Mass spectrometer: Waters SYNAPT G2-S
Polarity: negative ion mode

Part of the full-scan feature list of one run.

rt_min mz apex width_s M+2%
6.19 228.960 2.4e2 4 -
6.19 157.088 1.9e2 3 -
6.19 299.105 4.5e2 4 -
6.19 256.062 2.2e2 2 -
6.19 175.959 2.0e2 5 -
6.19 352.918 1.5e2 4 -
6.20 217.109 3.7e2 8 -
6.20 695.262 2.5e2 6 -
6.20 484.235 2.3e2 3 -
6.20 704.142 6.0e2 3 -
6.20 340.835 2.8e2 14 -
6.20 1025.490 2.4e2 5 -
6.20 281.109 2.1e2 3 -
6.20 248.909 2.0e2 4 -
6.20 428.249 1.9e2 3 -
6.21 272.883 3.4e2 15 -
6.21 144.959 3.1e2 8 -
6.21 324.862 2.9e2 10 -
6.21 392.847 2.0e2 3 -
6.23 401.156 2.7e2 6 -
6.23 520.907 3.6e2 10 -
6.23 408.821 3.2e2 13 -
6.23 517.584 2.8e2 6 -
6.23 267.075 2.8e2 3 -
6.23 304.915 2.5e2 3 -
6.23 735.147 2.5e2 3 -
6.23 652.310 2.5e2 4 -
6.23 165.055 2.2e2 8 -
6.23 456.859 1.8e2 4 -
6.24 523.082 6.5e2 10 -
6.24 446.905 2.2e2 7 -
6.24 726.137 2.1e2 3 -
6.25 509.015 5.6e2 8 -
6.25 896.101 5.6e2 5 -
6.25 444.187 5.4e2 2 -
6.25 906.052 2.5e2 10 -
6.26 517.081 6.0e2 16 -
6.26 419.072 3.2e2 5 -
6.26 704.158 3.0e2 5 -
6.26 244.888 3.0e2 4 -
6.26 428.285 2.7e2 3 -
6.26 613.051 2.1e2 5 -
6.26 545.064 7.0e2 3 -
6.26 577.002 4.1e2 3 -
6.26 182.954 2.8e2 3 -
6.26 663.028 2.2e2 8 -
6.27 261.124 6.3e2 8 -
6.27 567.046 4.8e2 4 -
6.27 285.098 3.4e2 4 -
6.27 449.202 3.2e2 3 -
6.27 443.228 2.9e2 2 -
6.27 539.246 2.8e2 7 -
6.27 178.050 2.7e2 7 -
6.27 124.007 2.1e2 13 -
6.27 992.205 2.1e2 5 -
6.27 199.002 1.9e2 4 -
6.27 397.219 1.8e2 3 -
6.27 273.008 6.4e2 9 -
6.27 595.041 5.9e2 4 -
6.27 158.082 5.7e2 5 -
6.27 537.009 4.1e2 5 -
6.27 395.207 4.0e2 4 -
6.27 415.180 3.8e2 5 -
6.27 256.954 2.7e2 8 -
6.27 713.166 2.5e2 15 -
6.27 206.972 2.5e2 6 -
6.27 514.893 2.4e2 2 -
6.27 180.991 2.2e2 5 -
6.27 237.089 1.9e2 2 -
6.27 270.096 1.4e2 3 -
6.28 381.213 6.9e2 5 -
6.28 441.212 2.6e2 5 -
6.28 1177.577 2.4e2 3 -
6.28 703.020 2.2e2 3 -
6.28 448.001 2.1e2 3 -
6.29 241.073 5.2e2 10 -
6.29 964.074 3.2e2 4 -
6.29 497.067 2.2e2 3 -
6.29 1188.562 1.9e2 2 -
6.29 829.344 6.2e2 3 -
6.29 555.019 2.4e2 7 -
6.29 403.181 2.2e2 3 -
6.30 478.084 3.9e2 5 -
6.30 851.321 2.7e2 3 -
6.30 635.031 2.5e2 4 -
6.30 1035.166 2.4e2 5 -
6.32 184.950 2.7e2 14 -
6.33 594.285 3.6e2 3 -
6.33 572.303 2.0e2 3 -
6.33 430.183 2.0e2 5 -
6.33 462.065 4.7e2 8 -
6.33 273.145 3.4e2 5 -
6.33 758.338 3.1e2 4 -
6.33 604.313 2.9e2 6 -
6.34 144.959 2.3e2 6 -
6.34 684.136 2.3e2 3 -
6.35 284.086 4.2e2 21 -
6.35 414.234 1.7e2 6 -
6.36 237.087 3.4e2 4 -
6.36 588.895 2.6e2 12 -
6.36 842.255 2.6e2 4 -
6.36 188.949 1.9e2 4 -
6.36 184.876 5.8e2 4 -
6.36 549.217 4.5e2 4 -
6.36 182.955 3.8e2 8 -
6.36 329.111 3.3e2 10 -
6.36 733.292 3.3e2 2 -
6.36 809.411 2.8e2 4 -
6.36 134.988 2.8e2 4 -
6.36 565.048 2.4e2 4 -
6.36 193.049 2.2e2 2 -
6.36 300.902 2.0e2 6 -
6.36 928.033 1.8e2 3 -
6.36 175.960 1.6e2 3 -
6.37 703.386 5.3e2 4 -
6.37 644.260 3.9e2 5 -
6.37 229.119 3.1e2 3 -
6.37 839.387 3.0e2 2 -
6.37 154.947 2.0e2 4 -
6.38 196.921 4.2e2 24 -
6.38 460.838 1.9e2 3 -
6.41 131.072 5.9e2 4 -
6.41 553.297 5.2e2 4 -
6.41 522.058 2.8e2 5 -
6.41 255.231 2.3e2 6 -
6.41 285.100 2.3e2 4 -
6.41 274.885 1.7e2 5 -
6.41 777.419 1.5e2 4 -
6.41 381.104 3.1e2 3 -
6.41 243.879 2.8e2 5 -
6.41 152.904 1.5e2 5 -
6.41 496.100 6.7e2 10 -
6.41 936.447 6.5e2 2 -
6.41 429.081 3.9e2 7 -
6.41 263.113 3.5e2 13 -
6.41 272.883 3.1e2 4 -
6.41 430.837 2.0e2 4 -
6.42 170.084 3.3e2 5 -
6.42 263.115 3.2e2 4 -
6.42 427.233 3.2e2 5 -
6.42 575.294 2.8e2 1 -
6.42 922.571 2.8e2 4 -
6.42 639.341 2.7e2 2 -
6.42 634.285 2.6e2 4 -
6.42 159.894 2.5e2 5 -
6.42 484.047 2.2e2 4 -
6.42 547.274 1.8e2 2 -
6.42 157.087 1.8e2 1 -
6.42 396.889 4.1e2 2 -
6.42 500.234 3.1e2 3 -
6.42 860.047 3.0e2 4 -
6.42 1013.174 2.7e2 3 -
6.42 829.111 2.3e2 5 -
6.42 128.035 2.2e2 1 -
6.42 602.826 2.0e2 2 -
6.43 506.590 3.8e2 7 -
6.43 285.098 3.4e2 3 -
6.43 354.104 3.1e2 4 -
6.43 704.162 2.4e2 5 -
6.43 292.986 2.2e2 4 -
6.43 359.123 6.3e2 5 -
6.43 517.196 5.2e2 16 -
6.43 943.484 5.2e2 1 -
6.43 304.913 3.9e2 5 -
6.43 238.070 3.6e2 8 -
6.43 595.268 2.6e2 3 -
6.43 462.070 2.3e2 2 -
6.43 582.880 2.1e2 2 -
6.43 599.318 1.7e2 6 -
6.43 883.374 5.1e2 3 -
6.43 539.249 3.5e2 8 -
6.43 238.931 2.7e2 6 -
6.43 572.299 2.7e2 2 -
6.43 192.929 2.4e2 9 -
6.43 339.866 2.3e2 5 -
6.43 151.922 2.1e2 2 -
6.43 1100.038 1.9e2 3 -
6.43 392.849 1.8e2 2 -
6.44 178.978 4.1e2 3 -
6.44 289.885 4.0e2 11 -
6.44 332.124 3.6e2 3 -
6.44 1035.169 2.6e2 2 -
6.44 544.045 2.3e2 5 -
6.44 284.931 2.2e2 2 -
6.44 251.098 1.6e2 2 -
6.44 856.402 1.2e2 2 -
6.45 170.081 3.3e2 4 -
6.45 575.270 3.3e2 3 -
6.45 226.877 2.1e2 3 -
6.45 652.329 2.1e2 5 -
6.45 274.064 1.9e2 5 -
6.46 733.285 4.9e2 5 -
6.46 1009.601 2.7e2 3 -
6.46 245.012 2.5e2 4 -
6.46 419.196 1.6e2 3 -
6.46 378.917 6.7e2 3 -
6.46 733.290 4.7e2 2 -
6.46 318.144 4.4e2 5 -
6.46 328.903 3.8e2 14 -
6.46 943.476 3.4e2 3 -
6.46 922.426 3.4e2 3 -
6.46 896.415 2.1e2 3 -
6.46 906.051 1.8e2 2 -
6.47 339.165 7.1e2 3 -
6.47 375.168 2.2e2 8 -
6.47 501.266 1.8e2 3 -
6.47 423.200 3.7e2 4 -
6.47 267.074 3.1e2 4 -
6.47 102.957 2.8e2 5 -
6.47 787.374 2.6e2 4 -
6.47 902.440 2.3e2 6 -
6.47 617.281 2.1e2 2 -
6.47 96.970 1.9e2 2 -
6.47 663.156 1.6e2 3 -
6.48 407.153 2.6e2 2 -
6.48 484.047 2.2e2 4 -
6.49 517.583 3.9e2 4 -
6.49 504.249 3.3e2 4 -
6.49 617.275 3.3e2 2 -
6.49 808.132 3.1e2 1 -
6.49 144.960 2.6e2 2 -
6.49 522.058 2.0e2 2 -
6.49 265.071 1.4e2 3 -
6.49 611.144 3.7e2 3 -
6.49 175.959 2.7e2 6 -
6.49 164.927 2.5e2 5 -
6.49 292.987 2.2e2 4 -
6.49 907.408 1.6e2 2 -
6.49 255.050 1.4e2 2 -
6.49 1119.533 4.2e2 4 -
6.49 1057.148 3.9e2 7 -
6.49 184.950 3.4e2 3 -
6.49 195.912 2.8e2 4 -
6.49 1085.490 1.4e2 3 -
6.50 991.207 4.5e2 2 -
6.50 201.038 4.1e2 10 -
6.50 517.185 2.3e2 2 -
6.51 184.877 4.5e2 16 -
6.51 812.390 3.9e2 3 -
6.51 74.025 3.9e2 7 -
6.51 462.064 3.5e2 4 -
6.51 291.991 3.4e2 4 -
6.51 735.373 2.8e2 3 -
6.51 158.978 2.6e2 15 -
6.51 322.024 2.2e2 5 -
6.51 1123.559 2.1e2 3 -
6.51 654.428 1.9e2 2 -
6.51 392.070 1.6e2 2 -
6.51 901.434 3.9e2 5 -
6.51 514.891 3.6e2 15 -
6.51 279.102 3.4e2 5 -
6.51 496.600 2.4e2 3 -
6.51 834.369 2.3e2 2 -
6.51 797.316 2.3e2 3 -
6.51 606.072 1.9e2 8 -
6.51 645.266 1.2e2 3 -
6.52 517.081 7.5e2 4 -
6.52 254.926 6.0e2 14 -
6.52 304.079 5.9e2 4 -
6.52 359.126 4.2e2 2 -
6.52 160.893 3.5e2 5 -
6.52 602.829 2.2e2 5 -
6.52 490.132 1.8e2 3 -
6.52 131.071 1.6e2 4 -
6.52 713.161 1.4e2 2 -
6.52 629.323 5.7e2 2 -
6.52 153.019 4.5e2 8 -
6.52 686.343 4.4e2 4 -
6.52 704.162 2.3e2 2 -
6.52 230.956 2.2e2 5 -
6.52 376.882 2.1e2 4 -
6.52 426.920 1.7e2 2 -
6.52 137.025 6.5e2 7 -
6.52 811.387 6.1e2 4 -
6.52 662.160 3.8e2 3 -
6.52 439.254 3.2e2 2 -
6.52 797.411 2.7e2 2 -
6.52 223.071 2.7e2 2 -
6.52 513.269 2.0e2 4 -
6.53 833.372 6.0e2 5 -
6.53 340.835 2.7e2 8 -
6.53 787.412 2.3e2 4 -
6.53 507.090 2.0e2 3 -
6.53 188.949 1.5e2 3 -
6.54 695.763 5.0e2 5 -
6.54 829.425 2.3e2 4 -
6.54 360.971 2.1e2 4 -
6.55 427.232 7.4e2 3 -
6.55 182.028 5.0e2 4 -
6.55 468.281 3.7e2 3 -
6.55 275.047 2.9e2 2 -
6.55 346.151 2.5e2 2 -
6.55 151.923 2.3e2 6 -
6.55 395.206 2.0e2 6 -
6.55 281.105 1.9e2 4 -
6.55 199.097 3.9e2 4 -
6.55 541.297 3.7e2 2 -
6.55 154.948 3.6e2 8 -
6.55 299.096 3.2e2 5 -
6.55 680.197 3.0e2 2 -
6.55 392.848 2.6e2 2 -
6.55 396.890 2.6e2 19 -
6.56 611.141 2.5e2 3 -
6.56 808.403 2.0e2 2 -
6.56 134.047 1.6e2 2 -
6.56 284.930 1.6e2 2 -
6.57 473.203 4.2e2 2 -
6.57 499.219 4.1e2 3 -
6.57 196.921 3.2e2 9 -
6.57 521.200 4.3e2 2 -
6.57 607.289 2.6e2 4 -
6.57 680.346 2.2e2 2 -
6.57 576.240 2.2e2 3 -
6.58 644.760 3.4e2 4 -
6.58 244.887 2.2e2 4 -
6.58 453.212 5.5e2 3 -
6.58 534.839 3.6e2 14 -
6.58 357.214 3.2e2 2 -
6.58 696.262 2.2e2 3 -
6.58 992.207 2.0e2 2 -
6.58 1035.474 1.8e2 4 -
6.59 184.950 2.7e2 6 -
6.59 575.264 2.5e2 3 -
6.59 456.100 2.1e2 5 -
6.59 159.894 2.0e2 4 -
6.59 167.919 1.9e2 2 -
6.59 157.087 1.8e2 3 -
6.59 1024.488 4.9e2 2 -
6.59 394.889 7.5e2 7 -
6.59 358.872 2.7e2 5 -
6.59 238.930 2.6e2 4 -
6.59 392.850 2.0e2 6 -
6.59 256.955 2.0e2 4 -
6.60 210.949 6.9e2 1 -
6.60 274.885 2.6e2 2 -
6.60 452.921 5.8e2 10 -
6.60 443.226 4.3e2 3 -
6.60 1019.570 3.4e2 5 -
6.60 195.913 3.0e2 7 -
6.60 192.928 2.9e2 9 -
6.60 1046.972 4.1e2 4 -
6.60 1036.483 2.4e2 6 -
6.60 403.090 2.1e2 1 -
6.60 151.922 1.8e2 4 -
6.61 384.934 6.5e2 23 -
6.61 520.909 3.8e2 6 -
6.61 757.381 3.8e2 5 -
6.61 556.308 3.6e2 6 -
6.61 786.871 2.4e2 5 -
6.61 131.071 1.6e2 4 -
6.62 1024.991 3.3e2 6 -
6.62 285.099 3.0e2 6 -
6.62 144.959 2.7e2 5 -
6.62 93.035 2.6e2 5 -
6.62 306.076 2.2e2 6 -
6.65 273.061 6.1e2 6 -
6.65 420.142 5.3e2 3 -
6.65 449.170 2.9e2 4 -
6.65 797.857 2.4e2 4 -
6.65 284.932 1.8e2 5 -
6.65 406.165 6.1e2 4 -
6.65 356.097 4.7e2 3 -
6.65 425.216 2.7e2 4 -
6.66 496.098 6.7e2 5 -
6.66 991.204 4.3e2 8 -
6.66 1013.182 3.6e2 11 -
6.66 611.145 3.3e2 4 -
6.66 314.122 2.6e2 4 -
6.66 358.053 2.0e2 7 -
6.66 196.895 1.5e2 5 -
6.66 517.082 6.3e2 4 -
6.66 397.224 3.2e2 2 -
6.66 442.124 3.0e2 5 -
6.66 787.372 2.9e2 3 -
6.66 802.159 2.2e2 4 -
6.67 338.086 3.9e2 5 -
6.67 684.135 2.4e2 13 -
6.68 662.155 5.3e2 3 -
6.68 164.928 3.6e2 12 -
6.68 218.982 5.7e2 2 -
6.68 162.025 4.6e2 4 -
6.68 221.039 3.0e2 4 -
6.68 849.441 2.3e2 3 -
6.68 842.250 2.2e2 2 -
6.68 265.073 2.0e2 3 -
6.68 238.868 1.6e2 2 -
6.68 781.453 7.4e2 3 -
6.68 222.080 7.4e2 6 -
6.68 132.868 3.5e2 9 -
6.68 443.228 3.4e2 2 -
6.68 272.883 3.1e2 8 -
6.68 255.232 2.3e2 3 -
6.68 570.290 2.2e2 2 -
6.68 205.044 1.8e2 4 -
6.69 572.296 2.9e2 2 -
6.69 738.780 2.7e2 9 -
6.69 1160.046 2.3e2 2 -
6.69 573.304 2.3e2 2 -
6.69 803.437 2.1e2 2 -
6.69 1027.507 2.0e2 3 -
